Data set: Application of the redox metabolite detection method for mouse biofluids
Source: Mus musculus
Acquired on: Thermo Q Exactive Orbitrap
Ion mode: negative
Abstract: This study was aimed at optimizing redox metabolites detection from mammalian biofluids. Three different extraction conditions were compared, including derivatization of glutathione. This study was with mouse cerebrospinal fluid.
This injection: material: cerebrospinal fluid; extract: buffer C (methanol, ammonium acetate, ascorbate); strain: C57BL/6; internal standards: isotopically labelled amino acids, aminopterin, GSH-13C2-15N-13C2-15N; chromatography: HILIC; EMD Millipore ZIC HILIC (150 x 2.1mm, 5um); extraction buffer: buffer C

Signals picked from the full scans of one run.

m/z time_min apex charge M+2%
270.946 7.64 8.1e5 1 98
103.004 7.72 4.1e6 - -
143.108 7.77 7.0e5 - -
103.004 7.80 6.5e6 - -
89.024 7.80 6.5e5 - -
121.030 7.80 3.1e5 - -
96.970 7.80 2.2e5 - -
91.022 7.82 9.1e5 - -
101.024 7.82 3.6e5 - -
173.009 7.87 1.5e6 1 1
349.039 7.90 1.4e6 1 -
147.030 7.90 8.9e5 - -
220.983 7.90 4.3e5 - -
101.024 7.90 3.8e5 - -
167.021 7.90 2.2e5 - -
163.018 7.90 2.1e5 - -
266.998 7.92 2.0e5 - -
163.025 7.92 3.1e7 1 1
103.004 7.92 9.6e6 1 1
335.043 7.92 7.9e6 1 2
334.047 7.92 1.9e6 - -
327.057 7.92 8.6e5 1 -
96.970 7.92 7.3e5 - -
363.038 7.92 5.5e5 1 -
208.986 7.92 2.9e5 - -
369.014 7.92 2.1e5 1 -
89.024 7.95 7.1e5 - -
355.052 7.95 6.4e5 1 -
535.053 7.95 2.1e5 1 -
337.058 7.95 1.7e5 1 16
98.967 7.97 3.6e5 - -
308.051 7.97 3.6e5 1 -
163.019 7.97 1.8e5 - -
307.048 8.05 3.7e6 - -
279.053 8.05 3.4e6 1 -
226.996 8.05 2.2e6 1 31
309.046 8.05 9.8e5 1 -
306.052 8.05 9.5e5 - -
278.057 8.05 7.3e5 - -
321.044 8.05 3.7e5 - -
117.019 8.05 3.2e5 - -
394.966 8.05 2.2e5 - -
377.034 8.05 2.1e5 - -
315.034 8.05 1.5e5 1 25
135.030 8.07 2.7e7 1 1
165.041 8.07 2.1e6 1 -
96.970 8.07 1.1e6 - -
99.009 8.07 5.0e5 - -
98.967 8.07 4.5e5 - -
87.009 8.07 3.7e5 - -
142.999 8.07 3.4e5 1 20
309.063 8.07 1.6e5 1 20
135.035 8.10 1.9e5 - -
145.008 8.10 1.7e5 - -
92.928 8.10 1.5e5 - -
91.022 8.12 8.8e5 - -
89.024 8.12 7.7e5 - -
75.009 8.12 2.4e5 - -
226.012 8.12 1.7e5 - -
281.051 8.14 7.2e5 1 -
115.004 8.15 1.2e6 1 -
192.989 8.15 2.9e5 - -
145.020 8.15 2.6e5 - -
214.997 8.15 2.1e5 - -
145.019 8.15 1.7e5 - -
289.037 8.15 1.5e5 1 -
145.014 8.17 3.4e7 1 1
87.009 8.17 4.5e5 1 -
180.991 8.17 2.8e5 - -
161.009 8.17 2.8e5 - -
337.041 8.17 2.7e5 1 -
291.036 8.20 3.8e5 - -
144.007 8.25 2.9e5 - -
145.009 8.25 1.9e5 - -
91.022 8.28 9.3e5 - -
99.009 8.30 3.8e5 - -
181.072 8.35 2.6e5 - -
115.004 8.38 6.1e5 - -
89.024 8.40 6.6e5 - -
99.009 8.43 3.7e5 - -
111.009 8.50 5.5e5 - -
174.041 8.50 5.1e5 1 -
99.009 8.50 4.3e5 - -
87.009 8.55 4.6e5 - -
115.076 8.55 3.6e5 - -
117.019 8.58 2.4e5 - -
95.980 8.58 1.7e5 - -
129.019 8.65 2.2e6 - -
89.024 8.65 8.3e5 - -
308.099 8.65 4.4e5 1 3
142.999 8.65 3.4e5 - -
215.033 8.65 2.9e5 - -
112.988 8.65 2.1e5 - -
254.015 8.65 1.6e5 - -
195.051 8.68 1.5e5 - -
439.149 8.70 1.2e6 1 3
165.041 8.73 4.2e6 1 -
219.071 8.73 5.5e5 2 -
115.076 8.73 3.5e5 - -
179.056 8.73 2.4e5 1 -
177.092 8.73 2.3e5 - -
128.035 8.73 2.2e5 - -
80.965 8.73 1.5e5 - -
383.047 8.75 2.2e5 1 -
87.009 8.78 6.2e5 - -
163.074 8.78 2.3e5 - -
154.062 8.80 1.7e5 - -
341.073 8.80 1.5e5 1 -
94.981 8.83 3.0e6 - -
89.024 8.83 9.1e5 - -
135.971 8.83 5.2e5 - -
71.014 8.83 3.8e5 - -
218.031 8.83 1.6e5 - -
339.057 8.83 1.6e5 1 -
363.074 8.83 1.5e5 1 -
349.059 8.85 2.2e5 1 -
91.022 8.85 1.1e6 - -
87.009 8.85 8.5e5 - -
119.035 8.85 3.8e5 - -
87.045 8.85 1.7e5 - -
367.052 8.88 2.8e6 1 4
175.012 8.88 2.0e5 - -
365.036 8.90 2.0e5 - -
385.063 8.90 5.9e5 - -
372.032 8.90 3.9e5 - -
189.004 8.90 3.6e5 - -
192.023 8.90 3.5e5 - -
201.021 8.90 2.0e5 - -
570.046 8.90 1.6e5 - -
87.009 8.93 3.0e6 - -
175.015 8.95 3.3e6 - -
375.038 8.95 1.1e6 1 -
175.009 8.95 6.2e5 - -
393.048 8.95 3.7e5 - -
102.020 8.95 2.3e5 - -
394.965 8.95 2.2e5 - -
151.040 8.95 2.0e5 - -
175.032 8.98 1.9e6 - -
71.014 8.98 8.2e5 - -
175.004 8.98 5.5e5 - -
117.019 8.98 4.3e5 - -
197.007 9.00 6.2e5 - -
566.040 9.00 1.9e5 - -
175.017 9.03 7.4e6 - -
175.032 9.05 6.9e6 - -
174.965 9.05 1.0e6 - -
131.035 9.05 3.8e5 - -
437.020 9.05 2.8e5 - -
265.148 9.05 2.1e5 - -
235.170 9.05 1.8e5 - -
391.033 9.05 1.6e5 - -
359.043 9.08 1.4e7 - -
87.009 9.08 6.1e6 1 -
358.047 9.08 3.3e6 - -
175.042 9.08 1.2e6 - -
374.042 9.08 9.8e5 - -
571.054 9.08 8.8e5 1 -
353.062 9.08 8.7e5 1 -
393.014 9.08 5.1e5 - -
549.058 9.08 3.6e5 - -
389.014 9.08 3.4e5 - -
256.236 9.08 2.8e5 - -
394.965 9.08 2.1e5 - -
515.232 9.08 1.8e5 - -
433.007 9.08 1.8e5 - -
535.075 9.08 1.7e5 1 -
533.058 9.08 1.7e5 - -
347.043 9.08 1.6e5 - -
234.992 9.10 2.6e5 - -
174.017 9.10 4.4e6 - -
113.024 9.10 2.6e6 - -
111.009 9.10 9.1e5 - -
157.014 9.10 3.7e5 - -
117.019 9.10 3.2e5 - -
175.025 9.13 1.3e9 1 1
115.004 9.13 4.4e7 1 -
351.057 9.13 2.8e7 1 -
360.046 9.13 2.0e6 1 -
71.014 9.13 1.4e6 - -
85.029 9.13 8.2e5 - -
253.002 9.13 8.2e5 1 1
375.003 9.13 6.3e5 - -
73.029 9.13 4.3e5 - -
86.001 9.13 4.0e5 - -
76.970 9.13 3.4e5 - -
350.050 9.13 3.1e5 - -
300.040 9.13 2.1e5 - -
543.061 9.13 1.8e5 - -
381.026 9.13 1.7e5 - -
101.024 9.15 1.1e6 - -
112.988 9.15 4.9e5 - -
83.014 9.15 4.6e5 - -
375.015 9.15 1.5e5 - -
373.039 9.18 6.1e6 - -
174.961 9.18 1.0e6 - -
565.037 9.18 4.8e5 - -
253.217 9.18 2.2e5 - -
557.058 9.18 1.7e5 1 -
354.065 9.18 1.7e5 - -
265.148 9.19 2.3e5 - -
127.004 9.20 1.5e6 - -
99.009 9.20 7.2e5 - -
124.007 9.20 4.5e5 - -
501.216 9.20 3.0e5 - -
441.180 9.20 2.7e5 - -
110.025 9.20 2.7e5 - -
145.062 9.22 3.0e6 - -
175.034 9.25 5.7e6 - -
175.037 9.25 1.8e6 - -
135.030 9.25 9.4e5 - -
121.030 9.25 3.9e5 - -
394.965 9.25 2.6e5 1 -
101.061 9.25 2.4e5 - -
72.993 9.25 2.1e5 - -
227.202 9.27 3.3e5 - -
127.051 9.27 3.2e5 - -
130.015 9.27 2.3e5 - -
129.092 9.27 2.1e5 - -
117.008 9.27 2.0e5 - -
233.155 9.27 2.0e5 - -
128.035 9.30 3.8e5 - -
146.065 9.30 1.7e5 - -
769.071 9.32 2.1e5 - -
105.019 9.32 2.1e5 - -
119.035 9.40 3.3e5 - -
278.998 9.40 1.8e5 - -
395.021 9.45 1.6e5 - -
91.022 9.50 1.0e6 - -
135.971 9.50 4.9e5 - -
389.034 9.50 2.3e5 - -
87.045 9.50 1.7e5 - -
94.981 9.57 2.7e6 - -
111.009 9.57 5.4e5 - -
135.030 9.60 6.6e5 - -
135.971 9.62 4.1e5 - -
115.076 9.62 3.8e5 - -
87.009 9.65 5.4e5 - -
111.009 9.65 5.3e5 - -
151.040 9.65 1.7e5 - -
197.987 9.67 6.1e5 1 -
175.032 9.67 1.6e5 - -
145.014 9.70 9.9e5 - -
127.004 9.70 8.0e5 - -
135.030 9.70 6.4e5 - -
115.004 9.72 9.3e5 - -
111.009 9.72 5.0e5 - -
152.060 9.72 2.4e5 - -
175.017 9.75 1.6e5 - -
76.970 9.77 2.7e5 - -
111.009 9.82 6.6e5 - -
87.009 9.85 1.2e6 - -
137.041 9.85 2.1e5 - -
95.980 9.85 1.6e5 - -
111.009 9.90 9.7e5 - -
80.965 9.90 1.7e5 - -
94.981 9.93 2.8e6 - -
115.076 9.93 4.0e5 - -
135.030 9.95 6.7e5 - -
385.063 9.98 4.8e5 1 4
375.038 9.98 4.2e5 1 -
394.966 9.98 2.6e5 - -
393.049 9.98 1.6e5 - -
218.031 10.00 2.1e5 - -
99.009 10.04 1.5e6 - -
110.025 10.04 2.7e5 - -
91.022 10.07 1.0e6 - -
164.057 10.07 1.8e5 - -
391.033 10.09 1.8e6 1 3
390.037 10.09 4.6e5 - -
130.023 10.11 7.1e5 - -
408.047 10.11 6.5e5 - -
117.019 10.11 6.1e5 - -
191.020 10.15 1.9e7 1 2
147.030 10.15 1.7e7 1 1
87.009 10.15 5.0e6 1 -
209.030 10.15 4.6e6 1 -
409.043 10.15 2.6e6 1 3
401.058 10.15 2.0e6 1 4
165.041 10.15 1.9e6 - -
383.047 10.15 1.6e6 - -
101.024 10.15 1.6e6 1 -
85.029 10.15 1.1e6 1 -
419.068 10.15 1.0e6 1 5
83.014 10.15 5.4e5 1 -
405.029 10.15 4.2e5 - -
152.981 10.15 4.2e5 - -
281.028 10.15 2.9e5 1 -
425.003 10.15 2.3e5 1 18
426.058 10.15 2.3e5 - -
130.999 10.15 2.1e5 - -
443.014 10.15 1.5e5 1 -
427.054 10.17 9.3e5 - -
129.019 10.18 1.3e7 - -
111.009 10.18 2.4e6 1 -
89.024 10.18 7.5e5 - -
135.030 10.18 7.3e5 - -
423.040 10.18 6.5e5 1 -
441.050 10.18 3.5e5 - -
128.035 10.22 2.6e5 - -
384.051 10.22 2.5e5 1 5
361.039 10.22 2.5e5 - -
251.017 10.22 1.7e5 - -
105.019 10.26 4.5e5 - -
343.029 10.26 4.2e5 - -
425.038 10.26 1.9e5 1 -
163.025 10.29 9.0e5 1 -
207.015 10.29 6.1e5 - -
75.009 10.29 5.5e5 - -
121.030 10.29 3.2e5 - -
407.028 10.29 2.9e5 1 -
91.022 10.33 1.1e6 - -
105.019 10.40 5.8e5 - -
145.014 10.44 6.0e5 - -
173.009 10.66 6.7e5 1 -
133.014 10.66 3.3e5 1 -
365.037 10.66 2.1e5 - -
394.965 10.73 6.4e5 1 7
391.033 10.73 4.3e5 - -
115.004 10.73 3.9e5 - -
407.028 10.75 2.8e5 1 -
393.012 10.75 1.7e5 1 -
75.009 10.77 2.8e5 - -
480.983 10.77 1.8e5 1 -
94.981 10.80 2.6e6 - -
101.024 10.80 5.5e5 - -
135.024 10.80 3.1e5 - -
99.009 10.80 2.2e5 - -
179.056 10.84 4.5e5 1 -
127.004 10.84 3.5e5 - -
438.022 10.84 2.7e5 - -
88.988 10.84 2.2e5 - -
100.040 10.84 1.9e5 - -
135.030 10.88 4.8e7 1 1
459.001 10.88 7.7e5 1 3
452.982 10.88 2.6e5 1 -
415.037 10.88 2.5e5 1 -
423.023 10.90 1.4e7 1 4
422.027 10.90 3.3e6 - -
437.019 10.90 2.0e6 - -
456.993 10.90 3.1e5 - -
207.015 10.91 1.1e7 1 2
228.997 10.91 7.7e5 1 3
89.024 10.91 5.4e5 - -
157.012 10.91 4.6e5 - -
115.076 10.91 3.8e5 - -
75.009 10.91 3.1e5 - -
96.970 10.91 2.5e5 - -
310.989 10.93 1.9e5 - -
143.108 10.95 6.9e5 - -
135.034 10.95 2.0e5 - -
135.025 11.06 1.9e5 - -
91.022 11.17 9.9e5 - -
206.989 11.20 1.6e5 - -
394.965 11.24 2.6e5 - -
115.076 11.28 3.8e5 - -
89.024 11.31 4.4e5 - -
118.999 11.31 2.3e5 - -
423.023 11.33 2.4e6 1 -
422.027 11.33 6.0e5 - -
394.965 11.33 2.5e5 - -
91.022 11.42 9.7e5 - -
129.019 11.46 6.3e5 - -
89.024 11.46 4.3e5 - -
88.988 11.64 1.9e6 1 1
165.041 11.64 1.1e6 1 -
91.022 11.64 9.4e5 - -
209.030 11.64 4.3e5 1 -
115.076 11.64 3.9e5 - -
288.950 11.64 3.0e5 - -
200.965 11.64 2.1e5 - -
143.108 11.68 6.3e5 - -
110.970 11.68 2.4e5 - -
94.981 11.75 2.2e6 - -
111.009 11.75 3.0e5 - -
210.972 11.75 2.1e5 - -
394.965 11.77 2.7e5 - -
89.024 11.79 4.1e5 - -
138.971 11.79 3.0e5 - -
96.960 11.82 5.6e5 - -
129.019 11.86 5.2e5 - -
147.030 11.86 4.7e5 - -
313.004 11.86 2.9e5 1 -
143.108 11.90 6.2e5 - -
118.942 11.90 3.3e5 - -
158.935 11.90 1.5e5 - -
111.009 12.01 2.8e5 - -
115.076 12.04 3.4e5 - -
143.108 12.26 6.1e5 - -
129.019 12.26 5.4e5 - -
173.009 12.34 3.0e5 1 -
135.971 12.34 2.9e5 - -
127.004 12.34 1.8e5 - -
135.030 12.41 3.5e5 - -
100.986 12.48 2.0e5 - -
129.019 12.52 3.9e5 - -
115.076 12.52 3.6e5 - -
91.022 12.55 9.5e5 - -
116.983 12.66 2.5e5 - -
394.966 12.74 3.7e5 - -
110.025 12.74 2.1e5 1 -
